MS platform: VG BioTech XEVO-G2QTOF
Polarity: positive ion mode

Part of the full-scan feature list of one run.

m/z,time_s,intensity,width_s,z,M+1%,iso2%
86.095,109,1.1e2,3,-,-,-
163.039,129,2.5e2,4,-,-,-
163.038,184,1.1e3,5,1,18,-
763.107,184,3.8e2,4,-,-,-
145.028,184,1.1e2,6,-,-,-
763.130,185,2.3e2,4,-,-,-
559.108,185,4.4e2,2,2,67,-
560.104,185,1.1e2,4,-,-,-
410.030,185,5.8e1,3,-,-,-
378.990,186,5.5e1,4,-,-,-
509.178,271,6.6e2,4,-,-,-
155.087,271,3.5e1,6,-,-,-
122.025,279,1.1e2,5,-,-,-
492.179,280,7.1e1,3,-,-,-
510.180,281,5.5e2,4,-,-,-
630.208,281,3.8e2,5,-,-,-
509.172,281,3.5e2,6,-,-,-
631.196,281,3.0e2,5,-,-,-
473.159,281,5.8e1,12,-,-,-
122.030,281,3.3e1,4,-,-,-
648.211,288,1.9e3,5,-,-,-
509.183,293,4.0e2,5,1,35,-
481.209,298,4.5e1,6,-,-,-
215.113,301,5.5e1,8,-,-,-
509.184,302,1.5e3,3,-,-,-
171.082,302,8.4e1,10,-,-,-
491.164,304,1.6e2,5,-,-,-
510.189,304,1.3e2,10,-,-,-
451.179,315,1.4e2,4,-,-,-
451.159,315,4.3e1,7,-,-,-
528.188,318,1.1e2,6,-,-,-
481.199,323,1.0e2,15,-,-,-
463.166,324,1.3e2,8,-,-,-
481.181,324,1.1e2,8,-,-,-
545.202,325,5.6e2,11,1,34,-
449.165,327,8.3e1,6,-,-,-
463.182,329,1.0e2,8,-,-,-
528.197,332,9.3e1,8,-,-,-
164.041,337,1.1e2,3,-,-,-
510.179,337,6.4e1,5,-,-,-
656.225,339,7.4e1,3,-,-,-
529.204,350,1.1e3,4,-,-,-
483.202,352,1.2e3,6,1,34,10
1137.362,352,8.3e2,6,1,59,-
1021.396,352,2.5e2,5,-,-,-
1041.403,355,3.5e1,6,-,-,-
491.168,362,2.7e2,4,-,-,-
493.172,362,4.2e1,4,-,-,-
509.180,379,7.7e2,3,-,-,-
147.082,397,6.9e1,3,-,-,-
493.188,397,1.2e3,5,-,-,-
509.181,397,1.1e3,3,-,-,-
187.075,397,9.3e1,5,-,-,-
475.179,398,6.4e1,4,-,-,-
149.929,755,1.4e2,8,-,-,-
113.965,800,4.1e1,8,-,-,-
